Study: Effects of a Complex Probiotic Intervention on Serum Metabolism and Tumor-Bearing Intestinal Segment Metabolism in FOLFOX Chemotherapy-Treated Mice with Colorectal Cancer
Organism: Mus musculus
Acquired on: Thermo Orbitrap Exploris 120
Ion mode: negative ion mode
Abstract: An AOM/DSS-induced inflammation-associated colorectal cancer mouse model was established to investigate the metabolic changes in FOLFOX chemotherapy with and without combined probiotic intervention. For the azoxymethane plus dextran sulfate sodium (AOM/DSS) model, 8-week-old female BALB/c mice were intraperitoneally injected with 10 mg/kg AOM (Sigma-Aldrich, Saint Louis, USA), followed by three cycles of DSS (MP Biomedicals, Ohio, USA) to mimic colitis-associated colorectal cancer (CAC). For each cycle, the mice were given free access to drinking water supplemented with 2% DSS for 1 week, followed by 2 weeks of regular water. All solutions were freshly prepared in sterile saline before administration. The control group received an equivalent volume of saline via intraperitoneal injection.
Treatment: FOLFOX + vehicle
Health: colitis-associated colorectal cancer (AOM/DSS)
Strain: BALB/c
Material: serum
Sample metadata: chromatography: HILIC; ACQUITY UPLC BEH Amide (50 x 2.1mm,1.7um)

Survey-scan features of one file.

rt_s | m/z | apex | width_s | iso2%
60 | 117.055 | 1.5e7 | 13 | -
63 | 141.016 | 4.1e6 | 9 | -
64 | 87.008 | 1.5e7 | 6 | -
66 | 149.045 | 1.1e7 | 6 | 1
66 | 89.024 | 6.4e6 | 10 | -
66 | 209.066 | 3.5e6 | 6 | -
68 | 185.021 | 2.4e7 | 5 | 32
68 | 243.061 | 2.1e7 | 4 | 1
68 | 306.057 | 8.2e6 | 5 | 2
68 | 228.027 | 2.9e6 | 11 | 29
68 | 361.201 | 2.5e6 | 8 | -
69 | 279.038 | 7.6e7 | 5 | 32
69 | 284.088 | 4.2e6 | 5 | -
69 | 92.928 | 3.9e6 | 14 | -
69 | 320.064 | 3.3e6 | 5 | 30
69 | 94.925 | 2.8e6 | 15 | -
69 | 108.902 | 2.7e6 | 10 | -
69 | 792.529 | 2.3e6 | 11 | -
74 | 281.054 | 2.3e7 | 5 | 33
74 | 135.031 | 1.1e7 | 3 | -
75 | 135.031 | 1.5e7 | 4 | -
75 | 171.007 | 3.0e6 | 6 | 34
76 | 124.991 | 1.3e7 | 21 | 5
81 | 213.016 | 1.3e7 | 11 | 33
91 | 839.581 | 2.3e6 | 14 | -
91 | 157.036 | 1.6e8 | 5 | 1
91 | 193.013 | 1.3e7 | 5 | 35
91 | 114.030 | 6.5e6 | 5 | -
91 | 97.004 | 4.3e6 | 6 | -
91 | 158.033 | 2.2e6 | 5 | -
93 | 841.596 | 5.6e6 | 11 | 45
96 | 847.643 | 1.3e7 | 10 | 43
97 | 845.628 | 6.1e6 | 9 | -
98 | 739.551 | 8.3e6 | 7 | -
101 | 166.017 | 1.0e7 | 3 | -
101 | 206.081 | 9.2e6 | 3 | -
101 | 202.108 | 2.3e6 | 3 | -
101 | 152.002 | 1.2e7 | 3 | -
101 | 258.991 | 1.0e7 | 3 | -
101 | 117.019 | 6.1e6 | 3 | -
101 | 514.283 | 5.9e6 | 3 | -
101 | 196.028 | 4.4e6 | 3 | -
101 | 221.029 | 3.9e6 | 3 | -
101 | 819.613 | 3.1e6 | 10 | 44
102 | 103.040 | 7.6e7 | 4 | 1
102 | 192.066 | 5.8e7 | 3 | -
102 | 245.012 | 4.2e7 | 3 | 4
102 | 765.564 | 4.0e7 | 5 | 37
102 | 215.072 | 1.9e7 | 2 | -
102 | 300.038 | 1.7e7 | 3 | -
102 | 763.549 | 1.4e7 | 3 | -
102 | 181.050 | 1.4e7 | 3 | -
102 | 188.035 | 7.8e6 | 3 | -
102 | 139.984 | 7.7e6 | 3 | -
102 | 210.043 | 7.6e6 | 3 | -
102 | 228.042 | 4.4e6 | 3 | 35
102 | 791.579 | 3.4e6 | 3 | -
102 | 204.066 | 3.2e6 | 3 | -
102 | 134.894 | 2.9e6 | 7 | -
102 | 793.590 | 2.7e6 | 3 | 32
102 | 761.535 | 2.2e6 | 2 | -
102 | 737.535 | 2.0e8 | 7 | 38
102 | 199.037 | 3.7e7 | 4 | 34
102 | 181.000 | 3.8e6 | 5 | -
102 | 82.060 | 3.7e6 | 5 | -
102 | 751.550 | 3.5e6 | 5 | 39
102 | 129.019 | 3.4e6 | 3 | -
102 | 795.492 | 3.4e6 | 5 | 72
102 | 811.466 | 3.3e6 | 4 | 73
102 | 792.584 | 2.8e6 | 5 | -
102 | 947.574 | 2.4e6 | 3 | -
102 | 82.170 | 2.4e6 | 7 | -
102 | 283.190 | 2.3e6 | 4 | -
103 | 764.552 | 1.9e7 | 7 | -
103 | 735.518 | 1.5e7 | 7 | -
103 | 263.058 | 8.1e6 | 3 | 4
103 | 223.081 | 5.9e6 | 4 | -
103 | 242.996 | 4.3e6 | 3 | -
103 | 285.206 | 2.6e6 | 5 | -
103 | 688.542 | 2.5e6 | 7 | -
103 | 298.069 | 2.3e6 | 13 | -
104 | 789.609 | 9.7e6 | 5 | 10
104 | 84.620 | 4.0e6 | 3 | -
104 | 787.594 | 2.9e6 | 4 | -
104 | 283.986 | 2.2e6 | 3 | -
104 | 805.604 | 3.6e6 | 6 | 16
105 | 178.050 | 5.9e7 | 3 | -
105 | 687.538 | 6.1e6 | 7 | -
105 | 880.614 | 5.6e6 | 3 | -
105 | 180.033 | 3.3e6 | 3 | -
105 | 84.732 | 2.7e6 | 3 | -
106 | 761.579 | 1.5e8 | 5 | 11
106 | 183.082 | 3.8e7 | 3 | -
106 | 261.043 | 2.4e7 | 3 | 5
106 | 759.562 | 1.1e7 | 5 | -
106 | 84.620 | 7.0e6 | 4 | -
106 | 885.646 | 3.7e6 | 3 | 17
106 | 101.024 | 2.2e6 | 5 | -
106 | 723.519 | 5.8e6 | 8 | 40
106 | 117.055 | 4.2e6 | 4 | -
107 | 602.300 | 8.7e6 | 7 | 35
107 | 747.563 | 7.9e6 | 5 | 12
107 | 172.097 | 7.7e6 | 3 | -
108 | 616.469 | 1.1e7 | 3 | 8
108 | 733.547 | 3.1e6 | 5 | -
108 | 709.503 | 2.4e6 | 5 | 39
108 | 101.024 | 2.4e7 | 4 | -
108 | 273.006 | 1.3e7 | 4 | 5
108 | 602.344 | 1.2e7 | 5 | -
108 | 578.300 | 9.6e6 | 6 | 29
108 | 437.266 | 4.8e6 | 3 | -
108 | 245.092 | 3.0e6 | 3 | -
109 | 558.332 | 2.8e7 | 5 | 34
109 | 556.317 | 9.3e6 | 5 | -
109 | 365.232 | 6.6e6 | 3 | -
109 | 585.351 | 6.0e6 | 4 | 6
109 | 283.263 | 3.8e6 | 86 | -
110 | 582.376 | 4.4e7 | 5 | 6
110 | 158.082 | 6.2e6 | 3 | -
110 | 190.054 | 6.1e6 | 3 | -
110 | 583.336 | 2.4e6 | 4 | -
110 | 433.235 | 2.4e6 | 3 | -
110 | 580.359 | 1.8e7 | 5 | -
111 | 554.302 | 2.4e7 | 5 | 25
111 | 581.319 | 5.7e6 | 5 | -
111 | 464.313 | 4.4e6 | 5 | -
112 | 578.344 | 5.4e7 | 5 | -
112 | 530.300 | 3.5e7 | 4 | 33
112 | 557.320 | 9.0e6 | 5 | -
112 | 1025.630 | 2.5e6 | 3 | 43
112 | 580.322 | 2.3e6 | 4 | -
112 | 217.002 | 2.2e6 | 11 | -
112 | 1049.628 | 2.2e6 | 3 | 79
112 | 554.344 | 9.4e7 | 4 | 5
112 | 524.276 | 1.7e7 | 5 | 6
112 | 500.276 | 1.2e7 | 4 | -
112 | 255.232 | 7.2e6 | 84 | -
112 | 279.232 | 4.2e6 | 85 | -
112 | 462.297 | 3.4e6 | 4 | -
113 | 602.300 | 2.0e7 | 3 | 30
113 | 480.308 | 7.9e6 | 5 | 5
113 | 629.319 | 5.0e6 | 4 | -
113 | 281.247 | 3.9e6 | 84 | -
113 | 141.016 | 2.9e6 | 12 | -
113 | 610.406 | 2.4e6 | 5 | -
113 | 628.322 | 2.2e6 | 4 | -
113 | 1121.683 | 2.1e6 | 3 | 29
114 | 626.344 | 7.4e7 | 4 | 9
114 | 578.300 | 1.3e7 | 3 | 32
114 | 436.282 | 6.3e6 | 3 | -
114 | 596.391 | 5.1e6 | 4 | 6
114 | 201.112 | 4.2e6 | 3 | -
114 | 608.391 | 3.6e6 | 3 | -
114 | 605.320 | 3.1e6 | 3 | -
114 | 478.292 | 2.6e6 | 3 | -
114 | 871.568 | 2.2e6 | 3 | -
114 | 602.344 | 6.1e7 | 4 | 12
114 | 558.331 | 2.8e7 | 3 | 32
114 | 585.351 | 7.5e6 | 3 | -
114 | 508.339 | 5.2e6 | 5 | -
114 | 584.353 | 4.9e6 | 3 | -
114 | 1149.706 | 3.6e6 | 3 | -
114 | 1125.713 | 3.2e6 | 3 | -
114 | 476.276 | 2.7e6 | 4 | -
114 | 1081.692 | 2.6e6 | 3 | 42
115 | 582.376 | 2.0e8 | 5 | 6
115 | 909.545 | 5.4e7 | 3 | -
115 | 899.561 | 1.3e7 | 3 | 12
115 | 1105.735 | 7.1e6 | 4 | 20
115 | 907.528 | 3.5e6 | 3 | -
116 | 885.546 | 2.1e9 | 3 | 16
116 | 98.394 | 9.5e7 | 3 | -
116 | 883.530 | 8.1e7 | 3 | -
116 | 98.506 | 5.0e7 | 3 | -
116 | 98.617 | 1.2e7 | 3 | -
116 | 913.575 | 7.5e6 | 3 | 17
116 | 98.170 | 3.1e6 | 3 | -
116 | 221.389 | 2.9e6 | 3 | -
116 | 98.729 | 2.7e6 | 3 | -
116 | 886.697 | 2.3e6 | 3 | -
116 | 871.530 | 2.7e7 | 3 | 18
116 | 1037.578 | 6.5e6 | 3 | -
117 | 857.515 | 2.1e8 | 3 | -
117 | 580.359 | 6.2e7 | 5 | -
117 | 514.282 | 2.9e7 | 3 | 5
117 | 881.514 | 2.2e7 | 3 | -
117 | 1101.705 | 5.8e6 | 3 | -
117 | 95.391 | 4.2e6 | 2 | -
117 | 452.277 | 2.2e6 | 3 | -
118 | 151.025 | 4.4e7 | 4 | -
118 | 568.360 | 1.1e7 | 3 | -
118 | 1077.707 | 6.5e6 | 3 | -
118 | 504.307 | 4.8e6 | 3 | -
118 | 1097.674 | 4.5e6 | 3 | -
118 | 1099.687 | 3.0e6 | 3 | -
118 | 214.021 | 2.1e6 | 4 | -
118 | 578.344 | 2.0e8 | 3 | -
118 | 524.276 | 4.6e7 | 3 | -
118 | 1073.674 | 2.0e7 | 3 | 34
118 | 581.319 | 3.9e6 | 4 | -
118 | 646.356 | 3.4e6 | 4 | -
118 | 297.097 | 2.7e6 | 3 | -
118 | 875.560 | 2.1e6 | 3 | -
119 | 554.344 | 5.1e8 | 4 | 6
119 | 861.546 | 2.4e8 | 3 | 19
119 | 500.276 | 3.6e7 | 3 | -
119 | 1049.675 | 3.2e7 | 3 | 19
119 | 530.300 | 2.6e7 | 5 | 35
119 | 1019.606 | 4.7e6 | 3 | 24
119 | 95.504 | 2.7e6 | 3 | -
120 | 833.515 | 1.2e8 | 3 | -
120 | 480.308 | 3.8e7 | 4 | 4
120 | 557.319 | 1.1e7 | 5 | -
120 | 847.530 | 8.0e6 | 3 | 26
120 | 1025.629 | 4.6e6 | 4 | 51
120 | 995.606 | 4.1e6 | 3 | 23
120 | 478.292 | 1.4e7 | 3 | -
120 | 552.329 | 7.7e6 | 3 | -
120 | 267.072 | 5.4e6 | 5 | -
120 | 540.328 | 4.8e6 | 4 | 9
120 | 975.637 | 3.7e6 | 3 | 14
120 | 636.346 | 2.2e6 | 4 | -
121 | 89.024 | 3.8e7 | 3 | -
121 | 971.606 | 2.9e6 | 3 | -
122 | 476.277 | 4.1e7 | 3 | -
122 | 584.355 | 1.4e7 | 5 | 7
122 | 540.365 | 3.5e6 | 3 | -
122 | 452.277 | 3.4e7 | 3 | 4
122 | 570.375 | 3.1e6 | 3 | -
123 | 89.024 | 7.7e8 | 5 | 1
123 | 608.355 | 2.3e6 | 5 | -
124 | 201.037 | 4.5e6 | 6 | -
124 | 217.011 | 2.2e6 | 5 | -
124 | 187.041 | 1.5e8 | 6 | 1
124 | 186.045 | 3.5e7 | 6 | 28
124 | 90.027 | 2.7e7 | 5 | 9
124 | 293.032 | 2.9e6 | 3 | -
124 | 507.222 | 2.3e6 | 3 | -
124 | 87.008 | 2.2e6 | 5 | -
125 | 221.011 | 4.5e6 | 6 | 4
125 | 144.066 | 2.1e6 | 3 | -
126 | 377.195 | 2.3e6 | 3 | -
128 | 283.081 | 4.3e6 | 3 | -
130 | 103.039 | 7.1e7 | 3 | 2
131 | 201.057 | 3.2e7 | 4 | 1
131 | 200.060 | 7.7e6 | 4 | -
131 | 215.072 | 2.2e7 | 2 | -
131 | 104.043 | 1.0e7 | 3 | -
131 | 214.076 | 5.5e6 | 2 | 35
131 | 229.068 | 2.7e6 | 2 | -
131 | 90.028 | 2.3e6 | 4 | -
132 | 189.040 | 2.4e6 | 3 | -
136 | 243.061 | 8.3e6 | 4 | 1
141 | 230.996 | 1.3e7 | 4 | 4
147 | 619.287 | 6.2e6 | 3 | 8
153 | 619.287 | 2.9e7 | 2 | 8
153 | 183.015 | 8.0e6 | 4 | 1
153 | 599.318 | 3.7e6 | 3 | -
153 | 141.016 | 2.2e6 | 8 | -
155 | 595.287 | 4.1e6 | 3 | -
155 | 146.965 | 3.3e6 | 15 | -
155 | 164.071 | 1.2e7 | 5 | -
155 | 343.071 | 2.4e6 | 3 | 3
157 | 130.087 | 3.0e7 | 3 | -
157 | 133.106 | 7.5e6 | 3 | -
157 | 89.024 | 5.3e6 | 5 | -
157 | 203.082 | 4.9e6 | 3 | -
157 | 222.134 | 3.1e6 | 4 | -
158 | 367.104 | 2.4e6 | 5 | 3
159 | 218.103 | 1.6e7 | 3 | 1
163 | 146.965 | 2.7e6 | 5 | -
166 | 141.016 | 2.1e6 | 6 | -
167 | 182.031 | 2.2e7 | 6 | 1
167 | 139.026 | 2.5e6 | 6 | -
168 | 215.032 | 3.8e7 | 5 | 33
168 | 242.051 | 3.3e7 | 6 | 2
168 | 113.024 | 8.2e6 | 4 | -
168 | 119.034 | 6.3e6 | 4 | -
168 | 71.014 | 4.7e6 | 4 | -
168 | 143.034 | 4.4e6 | 4 | -
168 | 217.002 | 4.1e6 | 18 | 1
168 | 144.030 | 3.9e6 | 11 | -
168 | 547.167 | 3.4e6 | 5 | 5
168 | 126.019 | 3.2e6 | 4 | -
168 | 269.087 | 2.1e6 | 5 | 2
169 | 141.016 | 2.5e6 | 9 | -
170 | 328.106 | 6.8e6 | 3 | 3
170 | 124.005 | 6.4e6 | 6 | -
170 | 148.043 | 4.1e6 | 4 | -
170 | 211.000 | 2.5e6 | 3 | -
172 | 235.081 | 2.7e7 | 3 | 1
172 | 249.021 | 1.7e7 | 3 | 10
172 | 499.050 | 6.0e6 | 3 | 19
172 | 874.092 | 4.0e6 | 3 | 38
172 | 749.078 | 3.9e6 | 3 | 30
172 | 624.064 | 3.6e6 | 3 | 23
172 | 415.144 | 3.4e6 | 3 | -
172 | 999.106 | 2.2e6 | 3 | 41
173 | 124.007 | 1.7e8 | 5 | 5
173 | 125.010 | 3.7e6 | 5 | -
174 | 179.055 | 3.9e7 | 10 | 1
174 | 89.024 | 2.0e7 | 11 | -
174 | 304.070 | 1.3e7 | 5 | 4
174 | 113.024 | 1.0e7 | 3 | 1
174 | 101.024 | 9.7e6 | 10 | 1
174 | 161.045 | 8.6e6 | 11 | 1
174 | 119.034 | 7.0e6 | 3 | 1
174 | 71.014 | 6.1e6 | 6 | -
174 | 143.034 | 5.3e6 | 6 | -
174 | 239.076 | 5.2e6 | 10 | 3
174 | 131.034 | 2.2e6 | 10 | -
175 | 367.104 | 3.5e7 | 5 | 3
175 | 215.032 | 2.2e7 | 4 | 31
175 | 366.108 | 8.9e6 | 5 | -
175 | 146.045 | 7.4e6 | 3 | -
175 | 182.031 | 4.9e6 | 5 | -
175 | 347.083 | 3.4e6 | 3 | -
175 | 547.167 | 3.1e6 | 3 | -
175 | 126.019 | 2.8e6 | 7 | -
175 | 271.003 | 2.7e6 | 3 | -
177 | 128.035 | 3.3e7 | 3 | 1
177 | 308.098 | 1.2e7 | 3 | 2
178 | 116.071 | 1.6e7 | 3 | -
178 | 146.965 | 2.2e6 | 3 | -
180 | 269.087 | 2.8e6 | 2 | -
181 | 296.134 | 3.3e6 | 2 | -
181 | 116.071 | 8.0e6 | 4 | -
181 | 214.048 | 7.4e6 | 3 | 7
182 | 156.990 | 1.2e8 | 4 | 8
182 | 352.944 | 1.3e7 | 3 | 21
182 | 450.920 | 1.3e7 | 3 | 30
182 | 548.897 | 6.6e6 | 3 | 36
182 | 254.967 | 5.0e6 | 3 | 14
182 | 646.874 | 2.9e6 | 3 | 35
182 | 141.016 | 2.6e6 | 4 | -
182 | 408.910 | 2.4e6 | 3 | 29
183 | 114.056 | 7.4e6 | 3 | -
183 | 212.032 | 7.2e6 | 3 | 8
197 | 99.005 | 4.2e6 | 3 | -
197 | 89.024 | 2.7e6 | 12 | -
197 | 680.955 | 2.1e6 | 3 | -
198 | 141.010 | 5.2e6 | 8 | -
198 | 885.961 | 2.6e6 | 3 | -
198 | 779.998 | 1.0e7 | 5 | -
198 | 780.500 | 4.2e6 | 5 | -
198 | 996.985 | 4.1e6 | 5 | -
198 | 997.486 | 2.2e6 | 5 | -
199 | 387.025 | 4.3e8 | 6 | 3
199 | 469.028 | 3.7e8 | 5 | 3
199 | 551.030 | 3.1e8 | 5 | 4
199 | 305.022 | 2.6e8 | 6 | 2
199 | 633.033 | 2.2e8 | 5 | 5
199 | 715.035 | 1.6e8 | 5 | 6
199 | 223.019 | 1.1e8 | 7 | 1
199 | 797.038 | 7.2e7 | 5 | 6
199 | 879.041 | 4.7e7 | 4 | 5
199 | 961.043 | 2.8e7 | 4 | 7
199 | 903.002 | 2.8e7 | 5 | 7
199 | 1043.047 | 1.6e7 | 4 | 10
199 | 891.021 | 1.5e7 | 4 | -
199 | 973.024 | 1.4e7 | 3 | -
199 | 809.019 | 1.3e7 | 5 | -
199 | 768.017 | 1.3e7 | 5 | -
199 | 920.042 | 1.1e7 | 3 | -
199 | 1002.045 | 1.1e7 | 3 | -
199 | 727.016 | 1.1e7 | 4 | -
199 | 838.039 | 1.1e7 | 4 | -
199 | 1149.010 | 1.1e7 | 5 | 8
199 | 1055.027 | 1.1e7 | 3 | -
199 | 1014.025 | 1.0e7 | 3 | -
199 | 1125.050 | 1.0e7 | 4 | -
199 | 70.337 | 9.6e6 | 3 | -
199 | 850.522 | 7.9e6 | 3 | -
199 | 1096.028 | 7.5e6 | 3 | -
199 | 973.525 | 7.3e6 | 3 | -
199 | 891.523 | 7.2e6 | 5 | -
199 | 879.542 | 6.8e6 | 3 | -
199 | 1137.030 | 6.8e6 | 3 | -
199 | 79.449 | 6.6e6 | 5 | -
199 | 1084.049 | 6.4e6 | 3 | -
199 | 1014.527 | 6.2e6 | 4 | -
199 | 920.544 | 6.0e6 | 3 | -
199 | 1108.008 | 6.0e6 | 4 | -
199 | 1043.549 | 5.6e6 | 3 | -
199 | 686.015 | 5.6e6 | 5 | -
199 | 961.545 | 5.4e6 | 5 | -
199 | 1055.529 | 5.3e6 | 4 | -
199 | 838.541 | 5.2e6 | 4 | -
199 | 985.506 | 4.6e6 | 5 | -
199 | 1166.053 | 4.5e6 | 3 | -
199 | 1096.530 | 4.3e6 | 3 | -
199 | 797.540 | 3.7e6 | 4 | -
199 | 1108.510 | 3.7e6 | 5 | -
199 | 1149.511 | 3.5e6 | 5 | -
199 | 756.037 | 3.3e6 | 5 | -
199 | 88.560 | 2.7e6 | 5 | -
199 | 1160.986 | 2.7e6 | 5 | -
199 | 1166.555 | 2.6e6 | 4 | -
199 | 645.013 | 2.3e6 | 5 | -
199 | 686.516 | 2.1e6 | 5 | -
